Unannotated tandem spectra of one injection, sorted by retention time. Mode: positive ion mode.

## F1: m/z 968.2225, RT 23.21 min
935.2137 100
951.1003 56
934.2623 18
847.1423 16
773.1358 4

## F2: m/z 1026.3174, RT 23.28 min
977.2534 100
976.6415 18
237.0607 12
755.1633 6

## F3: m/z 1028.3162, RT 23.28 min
237.0791 100
238.0796 24
239.0757 12
207.0684 6
223.0635 6
311.0977 5
163.0603 4

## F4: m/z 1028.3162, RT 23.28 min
979.3054 100
978.2465 58
237.0708 11

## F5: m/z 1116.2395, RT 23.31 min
1029.0978 100
980.2234 93
1082.1525 69
1067.9115 66
1100.3876 50
1077.0541 43
906.1087 36
1075.9902 30
1084.2538 27
1075.0240 24
954.1185 22
536.8823 21
894.2183 19
895.0468 17
1078.9958 16
499.2247 15
676.3137 15
994.3539 15
838.7953 15
511.2649 12
1086.7975 11
954.9061 10
1090.6224 10
1058.7410 10
1068.5116 10
805.9579 10
726.4837 10
892.0547 10
1089.6829 9
934.8918 9
849.9567 8
905.2871 8
1059.5530 8
401.2549 7
831.1488 6
922.7034 6

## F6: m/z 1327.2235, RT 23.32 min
1277.1259 100
1188.9008 83
1205.1699 73
1221.0157 60
1293.0404 46
1101.0419 41
1204.4871 37
1114.9633 22
1203.1688 21
1220.1077 18
1100.0544 11
1189.5227 7
1275.7628 7
1293.8672 7
1026.9845 6
1202.0797 6
1327.2271 5
1013.2560 4

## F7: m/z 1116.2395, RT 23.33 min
1028.0892 100
1067.1995 49
979.0571 46
1027.3147 34
1076.0201 31
954.0522 25
1074.8412 20
993.1124 19
1097.6810 18
1026.0402 17
939.8983 16
1083.1218 15
1031.5979 14
1078.9624 12
952.9250 11
1098.5934 11
1056.5000 10
891.0950 9
1099.2046 9
837.6756 8
1070.6528 8
863.8494 8
893.9683 7
1077.5746 7
1011.6826 7
905.1387 7
861.5322 7
1081.1588 7
892.1598 6
850.8798 5
1100.5284 5
817.2438 5
893.2919 5
864.8373 5
1080.2313 5
1071.6078 4

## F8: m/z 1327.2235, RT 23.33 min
1188.1830 100
1203.9941 94
1276.0646 84
1219.9423 80
1292.1643 60
1100.0428 39
1203.0636 21
1113.4121 20
1187.2784 20
1291.2567 14
1114.2656 11
1099.1243 10
1220.8837 10
1264.1390 9
1130.2231 8
1201.5496 8
1025.0750 7
1011.2507 7
1165.5325 7
1086.0912 6
1204.6652 6
1053.3091 5
1276.9048 5
1116.0289 4
1261.9578 4
1012.0605 4
1304.7494 4

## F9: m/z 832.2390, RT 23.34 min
355.0694 100
281.0507 55
221.0841 50
341.0176 26
149.0446 26
299.0610 22
415.0353 21
147.0656 16
285.0087 15
225.0424 13
266.9976 13
359.0251 11
400.9846 11
207.0316 8
239.0942 8
326.9669 6
344.9732 5
295.1015 4

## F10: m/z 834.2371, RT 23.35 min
355.0698 100
221.0842 74
281.0509 68
357.0673 68
356.0701 50
149.0447 43
341.0173 29
299.0614 28
283.0481 26
147.0654 25
282.0514 24
417.0345 22
266.9987 20
343.0151 20
225.0427 19
415.0363 18
285.0092 18
222.0847 18
342.0178 16
223.0804 16
239.0948 14
207.0322 13
359.0279 13
416.0367 12
301.0585 12
402.9822 11
400.9835 11
300.0616 9
361.0257 9
287.0065 8
326.9652 8
401.9838 7
360.0285 7
267.9991 7
286.0093 6
268.9958 6

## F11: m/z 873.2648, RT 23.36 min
815.7878 100
813.7992 91
813.1363 84
814.6617 73
690.1793 70
506.3593 64
505.3076 51
843.7263 33
854.7549 32
871.6941 22
711.7726 21
859.0157 21
855.7345 20
821.6820 17
748.6970 16
723.2910 12
859.8328 12
508.4921 11
690.9619 10
864.2760 9
185.1565 9
547.8403 8
536.2113 8
811.7197 8
861.0007 8
845.6660 8
838.6736 7
641.4080 7
835.8337 7
597.3931 6
633.3326 6
846.8025 6
824.7507 6
495.3514 6
523.6208 6
502.3259 5

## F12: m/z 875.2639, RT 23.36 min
184.0733 100
593.1765 8
667.8416 8
318.1467 7
646.1342 7
308.7951 7
601.8643 7
265.8898 7
654.0261 6
121.0384 6
342.1595 6
158.1078 6
457.2967 6
279.9032 5

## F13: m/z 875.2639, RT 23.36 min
815.5804 100
816.7155 90
184.1197 30
550.4203 29
692.6404 22
507.4072 20
654.7737 17
825.9245 16
856.8522 15
822.1770 14
718.9672 13
601.5647 13
355.0927 12
506.3640 12
857.7973 12
840.7163 11
833.5998 10
817.5669 10
850.6782 8
756.5312 8
789.6669 7
793.5889 7
670.7218 6
845.6678 6
557.4437 6
185.0338 5
790.2895 5
389.2824 5
743.5595 4
397.3741 4

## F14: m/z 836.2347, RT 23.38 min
357.0671 100
221.0841 61
355.0692 56
356.0695 53
281.0507 49
283.0482 49
149.0446 49
358.0674 34
282.0511 30
652.6005 30
223.0809 30
343.0146 27
359.0636 26
222.0842 24
417.0342 23
147.0654 22
299.0618 21
301.0591 21
225.0430 17
342.0173 17
285.0092 15
402.9824 14
268.9965 14
341.0166 14
266.9994 14
300.0614 14
151.0416 13
287.0062 12
776.5918 12
227.0392 11
284.0492 11
418.0356 11
239.0949 11
344.0158 10
361.0250 10
419.0335 10

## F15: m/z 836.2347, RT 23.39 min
357.0646 100
355.0723 57
356.0961 55
358.0806 43
359.0596 28
283.0482 21
505.1333 17
281.0633 17
431.1141 14
282.0750 13
776.6169 12
506.1334 12
507.1093 11
819.1725 9
268.9714 9
267.0052 7
432.0880 7
430.1336 6
504.1273 6
284.0402 6
433.1506 6
429.0828 5
285.0176 5
581.2594 5
579.1574 5
268.0687 5
343.0746 4

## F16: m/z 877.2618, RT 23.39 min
184.0731 100
788.8805 14
185.0771 8
736.2858 7
719.7967 7
600.4294 7
535.3358 7
240.0275 6
437.2498 6
105.1052 6
609.6512 5
565.5751 5
503.2492 5
139.8381 5
597.1287 5
463.9578 5

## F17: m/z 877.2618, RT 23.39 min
817.7161 100
694.7650 94
788.8690 79
184.1123 72
840.6859 63
816.9720 51
461.0949 47
400.8433 45
858.9839 37
535.0272 37
860.8630 34
859.9765 33
355.1896 32
637.5048 32
790.0549 25
594.6572 23
826.7631 23
551.4116 21
540.8094 21
693.7551 19
837.5911 19
851.9619 18
468.4925 17
402.0782 17
841.7670 16
577.5366 15
720.2562 15
858.3790 14
599.4144 14
416.9457 13
844.0425 13
615.5183 12
782.6531 12
340.9333 11
475.0594 10
696.7393 9

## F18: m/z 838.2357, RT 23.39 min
654.6146 100
778.6069 56
146.9816 20
93.0228 15
357.0681 8
632.6328 7
223.0799 5
359.0648 5
283.0467 4

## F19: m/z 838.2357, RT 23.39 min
778.6362 100
357.0949 30
779.6472 26
358.0855 22
359.0662 22
356.0602 13
355.0909 8
283.0074 7
507.0985 6
360.0591 6

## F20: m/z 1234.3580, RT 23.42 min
1186.3447 100
1185.3885 36
503.1902 27
429.1741 26
430.1327 25
355.1327 22
504.1788 20
1200.4021 12
281.0806 10
282.1748 9
1199.6600 8
341.2412 6
356.0841 6
325.0509 5
445.0429 5
1170.3036 5
1168.4316 5

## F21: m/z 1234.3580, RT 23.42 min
1185.2267 100
429.0975 53
355.1639 31
1184.1926 30
503.1204 30
1199.4454 19
341.0572 14
281.0883 13
371.1606 7
415.1225 6
445.2017 6
577.2680 6
327.2230 5
324.9497 5
1039.1437 4

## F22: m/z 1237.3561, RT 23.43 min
1188.3081 100
1187.5513 47
1202.3467 27
1186.6661 21
430.2018 21
429.0540 19
281.0585 17
504.1014 16
505.2430 16
355.0033 16
431.1256 16
357.0846 14
1201.7417 14
503.1804 14
282.1280 11
950.2751 10
1172.3113 8
1177.0660 8
285.1360 7
355.9446 7
1171.6495 7
343.0039 6
1060.8716 6
576.9574 6
724.2731 5
1064.5817 5
832.3757 5
267.0325 4
445.1781 4

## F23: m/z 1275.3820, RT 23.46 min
1188.2983 100
1114.2708 59
1187.6866 41
1026.0854 38
1217.8457 29
1241.3239 20
1236.8152 19
1214.5502 18
1231.8416 18
1249.3527 17
976.4996 16
1207.1228 14
1128.3967 12
849.8604 12
1226.8893 10
1225.4916 9
1158.9221 9
564.1769 8
1258.8944 8
1219.1691 6
901.9202 5

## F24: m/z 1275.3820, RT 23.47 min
1187.0842 100
1113.1212 38
1099.0859 28
1025.1362 20
1257.6152 19
1187.6954 17
1239.9994 11
1217.0758 8
1222.3623 7
1100.7010 7
757.4905 6
1231.7137 6
1236.7604 6
1226.0848 6
577.0667 5
1021.2562 5
1053.4304 4
965.3375 4
1193.7914 4
1214.9696 4

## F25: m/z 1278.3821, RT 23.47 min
1190.2325 100
1189.3231 41
1100.9347 28
1115.9015 24
1234.5619 20
1102.1920 19
1174.0157 19
1261.1002 17
789.8713 13
1225.0410 12
1241.3201 12
965.2556 11
1243.5646 11
728.9329 10
1237.7954 9
773.1913 9
865.2241 9
328.1850 9
1191.0382 8
1096.7926 7
635.2036 7
1218.3158 7
886.6268 6
803.0072 6
823.8499 6
962.9336 6
893.9871 6
1110.8624 5
981.4517 5
929.7386 5
581.9985 5
1158.9762 5
1027.0052 4

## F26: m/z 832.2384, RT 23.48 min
355.0698 100
281.0509 58
221.0841 53
341.0173 31
149.0447 26
415.0364 24
299.0615 24
285.0093 16
266.9987 16
147.0655 15
359.0281 14
400.9841 14
225.0429 13
207.0322 10
239.0947 10
326.9656 8
429.0883 6
344.9762 6

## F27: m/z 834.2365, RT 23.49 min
355.0695 100
221.0840 84
281.0506 73
357.0667 71
356.0702 49
149.0445 47
283.0479 33
299.0614 31
147.0653 29
341.0165 28
282.0509 25
343.0144 24
285.0092 23
266.9982 22
415.0354 22
223.0801 22
417.0349 21
225.0425 19
222.0841 18
184.0729 18
239.0946 17
342.0180 16
359.0286 14
400.9831 12
361.0250 12
416.0347 12
402.9828 12
301.0577 11
207.0316 11
300.0623 11
326.9648 7
401.9841 7
287.0076 7
268.9951 7
286.0094 7
227.0387 6

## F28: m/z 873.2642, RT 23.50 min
505.4648 100
506.3878 74
815.7396 47
812.7287 47
813.6102 42
842.6062 40
843.7379 31
855.7498 29
814.6102 28
854.7298 22
689.4055 20
309.3039 19
753.6543 17
858.6043 14
507.1976 13
856.5564 13
790.4626 12
853.4633 12
670.3659 12
710.5490 11
846.5972 10
824.5917 10
833.6617 9
599.2729 9
826.8644 9
575.8898 9
811.5939 9
825.3800 8
851.5978 8
835.4108 7
462.2698 7
562.7119 7
802.7137 6
837.9169 6
643.7882 6
844.8419 5

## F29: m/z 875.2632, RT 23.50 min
815.5599 100
816.6005 45
839.6042 6
844.0333 5
795.6749 5
692.7610 5
542.3122 4
742.2662 4

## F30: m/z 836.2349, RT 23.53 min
357.0668 100
652.5997 88
221.0839 59
283.0476 53
355.0697 53
281.0507 51
356.0702 50
149.0447 45
223.0805 40
358.0675 35
282.0507 34
343.0154 34
184.0733 30
776.5889 28
147.0652 22
359.0623 22
222.0840 21
417.0333 20
299.0617 20
268.9951 18
285.0096 16
341.0153 16
225.0425 16
300.0618 15
301.0580 15
287.0068 15
653.6009 14
239.0939 14
342.0182 13
284.0486 12
402.9826 11
361.0242 11
418.0325 11
207.0309 10
419.0311 10
344.0141 10

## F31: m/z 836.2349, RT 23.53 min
357.0670 100
776.7045 90
355.0645 55
356.1100 54
777.6804 39
358.0820 36
359.0675 29
283.1173 18
505.0914 16
818.9913 13
281.0596 13
282.0406 11
431.1776 11
507.1475 10
269.0512 10
506.2028 9
267.0677 8
432.2653 7
285.0320 7
433.1165 6
430.1721 6
652.6987 6
221.1360 5
343.0442 5
284.0888 5
223.0795 5
581.2537 4
503.1212 4

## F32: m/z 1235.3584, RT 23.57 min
1201.1425 100
1187.4216 50
1186.7551 47
355.1783 31
828.8508 24
429.0687 20
802.8044 16
1192.1432 16
1220.3110 15
342.9289 12
281.1169 11
821.7417 11
602.9114 10
1203.0752 10
950.8594 10
1152.1362 9
992.6005 8
1178.6385 8
502.8222 8
505.1339 8
1188.2063 7
415.0764 7
446.3032 7
1217.8701 7
267.0294 6
1204.2147 6
835.7758 6
727.2215 6
325.2368 6
371.1025 6
653.4144 6
1146.9413 5
431.1707 5
1005.0811 5
1190.0110 5
823.5174 5

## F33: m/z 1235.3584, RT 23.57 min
1186.1851 100
833.9728 46
356.1223 32
503.0626 29
504.1917 23
821.4955 19
430.2924 17
1146.9135 17
1184.8027 16
834.8654 15
820.7667 15
802.8947 15
783.6102 14
762.7452 13
1216.8890 13
1219.1968 13
926.2783 12
341.0373 12
812.8414 11
1194.7289 11
1187.6165 11
281.1319 11
1203.1431 11
823.7009 10
956.4857 9
1179.0773 9
250.8362 9
1217.9907 8
1212.1381 7
1057.0791 7
1200.3982 7
1130.7185 7
1058.7936 7
296.1560 6
892.9581 6
577.1912 5

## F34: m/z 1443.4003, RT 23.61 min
1409.2362 100
1408.2578 65
355.0994 34
1407.0081 26
429.1091 23
340.9205 15
431.1178 11
1356.0576 10
504.1387 10
371.0128 9
324.9358 8
357.1815 8
429.9948 8
356.0739 7
505.1816 7
503.0157 7
447.2616 7
326.9979 6
1393.2550 6
445.1643 6
368.8622 6
372.0779 5
325.9257 5
1391.5238 5
1012.7250 5

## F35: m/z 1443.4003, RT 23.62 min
1408.1854 100
355.0608 27
1355.1263 24
1406.9951 22
429.1157 21
1281.0476 15
430.1796 14
341.0449 14
503.2659 13
356.1028 9
1405.8264 9
504.2143 9
324.9970 8
416.3757 7
370.9273 7
342.0533 6
1267.0505 5
327.0706 5
1408.9097 5

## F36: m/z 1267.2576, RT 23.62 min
1217.2322 100
1233.1868 76
1129.1395 50
823.9048 22
1161.4113 20
1215.8423 19
1160.7537 15
1145.2283 11
1143.2101 11
1041.1820 9
1055.1307 9
966.7318 8
953.1266 5
1251.4825 4
1224.1812 4

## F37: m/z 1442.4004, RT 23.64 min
1407.0900 100
429.1421 43
503.1739 28
1405.7623 23
355.0985 21
340.8649 14
1354.0116 13
823.7465 12
1404.4325 10
371.1069 8
359.0391 6
1168.9210 6
1265.7996 5
325.0403 5
1279.9513 4
1398.5269 4

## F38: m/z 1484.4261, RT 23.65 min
1397.0461 100
1394.8024 81
1308.9929 77
1467.2722 54
1449.6195 50
1322.9901 43
1190.8898 36
900.6262 28
1468.1158 28
1041.2299 27
1396.3074 27
1365.8043 25
1424.5781 25
824.8895 24
1295.6696 20
1275.8005 14
1435.0999 13
1400.4796 13
1434.1089 13
430.2932 11
793.9688 9
1426.0806 9
476.9826 8

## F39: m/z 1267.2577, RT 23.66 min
1216.3472 100
1232.2555 62
1128.1034 25
1040.1960 23
1179.0011 23
1215.4937 23
1160.3008 17
1234.1560 17
1144.0079 16
1231.2206 11
1127.1388 10
1159.5891 10
1190.2203 9
823.9274 8
1142.5138 7
826.9745 7
878.0452 7
1236.3859 6
1207.2925 6
952.0509 6
1148.0582 6
1225.5894 5
1054.4498 5
967.8702 5
1218.2135 5
1114.4733 4
831.2460 4

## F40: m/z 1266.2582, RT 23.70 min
1215.3195 100
1159.0051 52
1053.1591 41
1231.0731 40
1177.9053 33
1127.2723 32
1249.1466 28
1178.7450 26
1069.2784 25
1039.0264 24
1247.9648 21
1189.1692 21
1233.3375 17
1249.9147 16
1232.3325 16
826.9995 15
1102.8826 14
1213.1807 13
1210.7671 13
1214.6807 12
1223.7360 12
1142.6116 12
904.7150 11
1043.8677 11
965.1365 10
901.8706 9
1216.8589 9
595.2104 9
1112.7264 9
846.5670 9
1235.9847 9
1141.2627 9
1217.7112 8
903.8135 8
615.7734 8
789.0743 8

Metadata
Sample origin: Homo sapiens
Preparation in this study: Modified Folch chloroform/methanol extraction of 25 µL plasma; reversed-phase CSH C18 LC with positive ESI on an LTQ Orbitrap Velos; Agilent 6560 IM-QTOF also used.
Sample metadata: material: plasma; extract: modified Folch chloroform/methanol; method: LC-MS positive mode, Orbitrap Velos, CSH column
Project: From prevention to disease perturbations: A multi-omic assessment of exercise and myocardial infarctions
